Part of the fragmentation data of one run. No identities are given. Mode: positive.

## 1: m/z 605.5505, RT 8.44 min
msms:
  252.2679: 8
  253.2719: 6
  264.2685: 100
  265.2721: 88
  282.2794: 14
  283.2856: 11
  575.5955: 7
  587.5923: 39

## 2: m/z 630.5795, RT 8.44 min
msms:
  252.2685: 13
  264.2688: 100
  282.2800: 22
  600.6078: 10
  612.6089: 36
  628.6076: 3

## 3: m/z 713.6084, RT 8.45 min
msms:
  59.0635: 28
  88.1119: 16
  440.3541: 13
  645.5499: 25
  654.6202: 31
  655.6462: 15
  671.5382: 5
  696.6170: 100

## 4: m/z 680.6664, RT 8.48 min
msms:
  59.0632: 5
  381.2997: 3
  383.3144: 16
  407.3146: 24
  409.3307: 4
  439.2056: 4
  495.2655: 15
  551.3275: 18
  575.5042: 25
  607.3897: 29
  663.4543: 100
  680.6611: 28

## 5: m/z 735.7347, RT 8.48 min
msms:
  88.1128: 24
  184.0728: 16
  185.0759: 2
  264.2681: 3
  612.6082: 1
  630.6169: 18
  648.6274: 8
  735.7333: 100

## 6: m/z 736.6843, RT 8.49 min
msms:
  74.0976: 6
  88.1124: 100
  89.1153: 14
  184.0724: 29
  185.0755: 7
  186.0764: 4
  264.2661: 13
  265.2691: 4
  431.2815: 5
  630.6179: 44
  631.6202: 66
  648.6263: 20
  649.6309: 31
  701.5782: 18

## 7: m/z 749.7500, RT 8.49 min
msms:
  102.1283: 22
  184.0721: 10
  364.2756: 3
  385.2693: 5
  386.2761: 9
  608.5078: 5
  608.5773: 3
  630.5906: 3
  630.6277: 7
  631.6199: 3
  632.6225: 4
  648.6027: 2
  689.5328: 3
  749.7502: 100

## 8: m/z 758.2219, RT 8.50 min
msms:
  147.0647: 2
  184.0727: 8
  207.0320: 1
  221.0840: 3
  266.9997: 1
  281.0509: 15
  295.1028: 1
  326.9676: 1
  341.0181: 7
  355.0699: 5
  415.0356: 5
  429.0892: 8
  503.1056: 13
  758.2223: 100

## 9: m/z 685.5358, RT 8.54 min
msms:
  341.0191: 3
  342.0171: 2
  429.0818: 2
  430.0896: 4
  621.6461: 2
  644.2948: 2
  650.6083: 1
  685.5404: 100

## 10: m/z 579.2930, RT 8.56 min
msms:
  301.1412: 100
  579.2917: 17

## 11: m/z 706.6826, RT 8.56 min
msms:
  59.0623: 8
  184.0716: 3
  263.2375: 1
  407.3166: 21
  409.3318: 17
  573.4866: 2
  601.5201: 25
  630.6201: 3
  648.6383: 1
  671.5910: 1
  689.5671: 3
  706.6816: 100

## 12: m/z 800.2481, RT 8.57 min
msms:
  59.0645: 13
  149.0172: 6
  184.0721: 18
  211.1360: 2
  392.2857: 10
  393.2836: 8
  393.3088: 3
  617.4346: 47
  627.5249: 12
  659.5010: 10
  659.5926: 5
  740.5869: 4
  741.4514: 10
  800.2442: 100

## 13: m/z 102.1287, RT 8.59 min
msms:
  58.0674: 3
  60.0469: 40
  60.0834: 28
  74.0980: 2
  102.1279: 100

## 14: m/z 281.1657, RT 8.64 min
msms:
  121.0287: 4
  123.0335: 3
  149.0229: 55
  150.0264: 78
  151.0280: 100
  205.0867: 6
  206.0878: 7
  207.0921: 21
  281.1644: 26

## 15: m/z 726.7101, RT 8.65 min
msms:
  59.0619: 6
  88.1126: 4
  585.5065: 2
  619.6250: 6
  620.6110: 5
  621.6147: 3
  638.6152: 5
  638.6525: 2
  641.5861: 2
  650.6323: 2
  685.4388: 32
  685.4841: 3
  709.6321: 2
  726.7046: 100

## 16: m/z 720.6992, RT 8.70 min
msms:
  59.0629: 6
  184.0742: 13
  421.3328: 27
  423.3437: 26
  579.5339: 41
  601.5175: 36
  605.5286: 3
  605.5593: 5
  685.6548: 4
  703.5691: 3
  703.6174: 9
  703.6691: 4
  718.2689: 3
  720.6932: 100

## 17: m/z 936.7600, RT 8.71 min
msms:
  658.6105: 100
  851.6897: 7
  878.6721: 4

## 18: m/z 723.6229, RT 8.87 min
msms:
  74.0986: 5
  264.2684: 7
  495.2588: 5
  495.2922: 4
  551.3258: 17
  607.3954: 25
  614.6125: 6
  632.6358: 33
  650.6470: 10
  663.4525: 100
  706.4690: 4
  706.5057: 24
  706.6686: 5
  723.6235: 27

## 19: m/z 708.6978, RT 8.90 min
msms:
  59.0627: 17
  264.2683: 1
  407.3156: 2
  409.3308: 12
  411.3493: 4
  435.3475: 4
  575.5031: 5
  603.5334: 9
  614.6172: 1
  632.6338: 6
  650.6429: 1
  663.4601: 1
  706.4402: 1
  708.6949: 100

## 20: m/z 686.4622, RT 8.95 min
msms:
  149.0227: 20
  167.0328: 6
  205.0868: 7
  279.1572: 33
  391.2854: 100
  408.3104: 7
  523.4730: 3

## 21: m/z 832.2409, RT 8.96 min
msms:
  184.0721: 10
  221.0829: 3
  266.9953: 1
  281.0502: 6
  341.0186: 2
  355.0681: 20
  415.0327: 2
  429.0871: 4
  503.1068: 3
  577.1286: 2
  649.5095: 1
  690.6473: 1
  691.6490: 4
  832.2411: 100

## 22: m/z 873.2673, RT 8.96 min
msms:
  59.0627: 5
  184.0723: 39
  185.0744: 4
  688.6230: 2
  688.6481: 2
  786.5959: 2
  815.6289: 2
  815.6927: 4
  815.7336: 2
  873.2684: 100

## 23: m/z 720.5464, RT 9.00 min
msms:
  184.0733: 15
  337.2745: 30
  339.2937: 4
  419.3529: 3
  421.3648: 5
  423.3859: 44
  579.5358: 30
  605.5482: 6
  685.6130: 100
  703.6287: 33

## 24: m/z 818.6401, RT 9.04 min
msms:
  184.0733: 30
  760.5844: 100

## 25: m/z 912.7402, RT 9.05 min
msms:
  88.1120: 1
  549.4810: 4
  599.4953: 4
  615.4881: 1
  615.5127: 2
  623.5042: 2
  793.6132: 5
  811.5881: 2
  830.5687: 3
  854.7408: 3
  877.7308: 4
  895.7198: 6
  895.7751: 2
  912.7443: 100

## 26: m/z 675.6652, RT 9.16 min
msms:
  360.3522: 26
  640.6281: 100
  658.6401: 4
  675.6660: 11

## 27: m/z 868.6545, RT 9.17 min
msms:
  184.0742: 12
  599.5027: 11
  680.6343: 6
  808.0251: 3
  809.5941: 5
  810.5993: 100
  833.7380: 4
  851.4785: 4
  851.6198: 3

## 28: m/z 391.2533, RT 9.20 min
msms:
  71.0872: 3
  149.0234: 100
  167.0339: 14
  279.1598: 9

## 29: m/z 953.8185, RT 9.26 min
msms:
  149.0234: 4
  205.0869: 10
  279.1591: 42
  296.1890: 4
  360.3568: 7
  640.6305: 100
  658.6376: 6
  658.6639: 3
  675.6677: 59
  846.5258: 5
  846.5562: 5

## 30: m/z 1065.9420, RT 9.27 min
msms:
  149.0233: 7
  279.1612: 4
  391.2848: 100
  640.6301: 55
  675.6667: 26
  1065.9379: 41

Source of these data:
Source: Mus musculus
Study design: Tibialis anterior muscle from wild type mice and mdx/mTR mice, a model of muscular dystrophy, was profiled by metabolomics and shotgun lipidomics. The two genotype groups (6 mice each) are compared.
Material: tibialis anterior skeletal muscle
Health: muscular dystrophy model
Genotype: mdx/mTR mutant
Method: positive mode
Title: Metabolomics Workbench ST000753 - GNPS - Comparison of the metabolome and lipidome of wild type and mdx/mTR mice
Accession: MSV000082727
